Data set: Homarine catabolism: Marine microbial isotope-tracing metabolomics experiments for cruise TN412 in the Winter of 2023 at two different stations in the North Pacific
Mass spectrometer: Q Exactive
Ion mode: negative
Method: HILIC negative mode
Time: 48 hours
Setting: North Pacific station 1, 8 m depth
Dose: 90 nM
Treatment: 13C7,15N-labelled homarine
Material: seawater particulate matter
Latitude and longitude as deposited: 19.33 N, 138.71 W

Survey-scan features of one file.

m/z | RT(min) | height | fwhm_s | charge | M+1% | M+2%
135.970 | 14.31 | 3.7e4 | 10 | - | - | -
339.904 | 14.31 | 2.7e4 | 6 | - | - | -
61.004 | 14.33 | 7.0e4 | 26 | - | - | -
394.851 | 14.34 | 7.0e4 | 14 | - | - | -
151.039 | 14.34 | 4.8e4 | 13 | - | - | -
156.942 | 14.36 | 1.9e5 | 127 | - | - | -
262.908 | 14.36 | 1.2e5 | 117 | - | - | -
65.013 | 14.36 | 9.0e4 | 21 | - | - | -
140.965 | 14.36 | 6.8e4 | 39 | - | - | -
82.029 | 14.36 | 4.5e4 | 11 | - | - | -
376.860 | 14.36 | 3.6e4 | 21 | - | - | -
83.024 | 14.37 | 1.8e5 | 5 | - | - | -
107.035 | 14.37 | 1.3e5 | 4 | - | - | -
109.040 | 14.37 | 1.1e5 | 4 | - | - | -
132.056 | 14.37 | 9.5e4 | 5 | - | - | -
91.029 | 14.37 | 8.2e4 | 20 | - | - | -
145.051 | 14.37 | 6.9e4 | 5 | - | - | -
284.268 | 14.37 | 4.5e4 | 61 | - | - | -
157.011 | 14.37 | 4.3e4 | 25 | - | - | -
171.102 | 14.37 | 3.0e4 | 8 | - | - | -
123.980 | 14.37 | 2.7e4 | 8 | - | - | -
176.941 | 14.37 | 2.6e4 | 11 | - | - | -
95.975 | 14.40 | 4.9e4 | 18 | - | - | -
72.992 | 14.40 | 2.3e4 | 10 | - | - | -
118.008 | 14.42 | 5.9e4 | 47 | - | - | -
61.115 | 14.43 | 1.9e5 | 22 | - | - | -
61.027 | 14.43 | 7.6e4 | 17 | - | - | -
200.957 | 14.43 | 2.8e4 | 7 | - | - | -
228.070 | 14.45 | 4.5e4 | 23 | - | - | -
434.843 | 14.48 | 4.3e4 | 16 | - | - | -
354.879 | 14.48 | 4.0e4 | 19 | - | - | -
314.886 | 14.48 | 3.8e4 | 29 | - | - | -
96.008 | 14.48 | 2.6e4 | 8 | - | - | -
109.941 | 14.50 | 2.7e4 | 18 | - | - | -
129.055 | 14.51 | 4.3e4 | 83 | - | - | -
350.870 | 14.51 | 4.0e4 | 8 | - | - | -
96.959 | 14.53 | 6.3e4 | 27 | - | - | -
196.935 | 14.53 | 4.2e4 | 18 | - | - | -
72.008 | 14.53 | 4.1e4 | 13 | - | - | -
290.902 | 14.54 | 3.6e4 | 34 | - | - | -
143.070 | 14.54 | 3.5e4 | 29 | - | - | -
115.003 | 14.54 | 3.0e4 | 10 | - | - | -
141.001 | 14.64 | 1.2e5 | 42 | - | - | -
102.055 | 14.64 | 4.9e4 | 10 | - | - | -
339.905 | 14.64 | 4.6e4 | 10 | - | - | -
151.039 | 14.64 | 3.3e4 | 22 | - | - | -
74.993 | 14.65 | 9.3e4 | 21 | - | - | -
61.027 | 14.65 | 7.0e4 | 19 | - | - | -
259.023 | 14.65 | 6.7e4 | 19 | - | - | -
224.930 | 14.65 | 3.8e4 | 28 | - | - | -
63.999 | 14.68 | 9.4e4 | 159 | - | - | -
350.870 | 14.70 | 3.9e4 | 13 | - | - | -
120.971 | 14.72 | 6.9e4 | 39 | - | - | -
74.023 | 14.72 | 4.4e4 | 14 | - | - | -
206.046 | 14.72 | 4.1e4 | 23 | - | - | -
354.879 | 14.72 | 3.5e4 | 11 | - | - | -
148.025 | 14.72 | 3.0e4 | 7 | - | - | -
180.958 | 14.73 | 1.1e5 | 122 | - | - | -
199.170 | 14.73 | 4.1e4 | 20 | - | - | -
95.975 | 14.73 | 3.0e4 | 7 | - | - | -
149.008 | 14.75 | 1.4e5 | 17 | - | - | -
176.941 | 14.75 | 2.9e4 | 9 | - | - | -
139.937 | 14.75 | 2.8e4 | 15 | - | - | -
254.919 | 14.76 | 6.5e4 | 18 | - | - | -
328.925 | 14.76 | 6.2e4 | 34 | - | - | -
132.056 | 14.78 | 4.3e4 | 9 | - | - | -
157.011 | 14.78 | 4.1e4 | 17 | - | - | -
154.959 | 14.79 | 5.0e4 | 12 | - | - | -
194.952 | 14.79 | 4.2e4 | 89 | - | - | -
214.081 | 14.81 | 1.4e5 | 7 | - | - | -
116.927 | 14.81 | 8.3e4 | 69 | - | - | -
184.937 | 14.81 | 6.4e4 | 21 | - | - | -
310.878 | 14.81 | 4.6e4 | 8 | - | - | -
440.860 | 14.81 | 2.9e4 | 7 | - | - | -
196.935 | 14.81 | 2.8e4 | 12 | - | - | -
113.023 | 14.82 | 2.9e4 | 11 | - | - | -
291.895 | 14.82 | 2.7e4 | 7 | - | - | -
96.987 | 14.84 | 3.1e4 | 21 | - | - | -
223.046 | 14.86 | 1.0e5 | 9 | - | - | -
283.629 | 14.86 | 3.9e4 | 18 | - | - | -
178.933 | 14.86 | 2.6e4 | 9 | - | - | -
157.086 | 14.86 | 2.4e4 | 7 | - | - | -
172.970 | 14.87 | 6.5e4 | 10 | - | - | -
115.003 | 14.87 | 3.2e4 | 10 | - | - | -
123.901 | 14.89 | 4.9e4 | 14 | - | - | -
135.970 | 14.90 | 4.0e4 | 10 | - | - | -
82.960 | 14.90 | 2.9e4 | 9 | - | - | -
224.906 | 14.92 | 1.4e5 | 3 | - | - | -
152.917 | 14.93 | 6.1e4 | 5 | - | - | -
91.021 | 14.95 | 1.9e5 | 42 | - | - | -
226.054 | 14.96 | 2.1e5 | 79 | - | - | -
137.940 | 15.29 | 2.2e5 | 11 | - | - | -
254.894 | 15.37 | 1.2e5 | 9 | - | - | -
156.939 | 15.38 | 1.7e5 | 8 | - | - | -
98.966 | 15.40 | 1.3e5 | 11 | - | - | -
87.008 | 15.40 | 8.4e4 | 16 | - | - | -
414.821 | 15.41 | 1.4e5 | 16 | - | - | -
61.027 | 15.41 | 1.3e5 | 11 | - | - | -
115.039 | 15.45 | 1.1e5 | 11 | - | - | -
141.001 | 15.46 | 1.3e5 | 27 | - | - | -
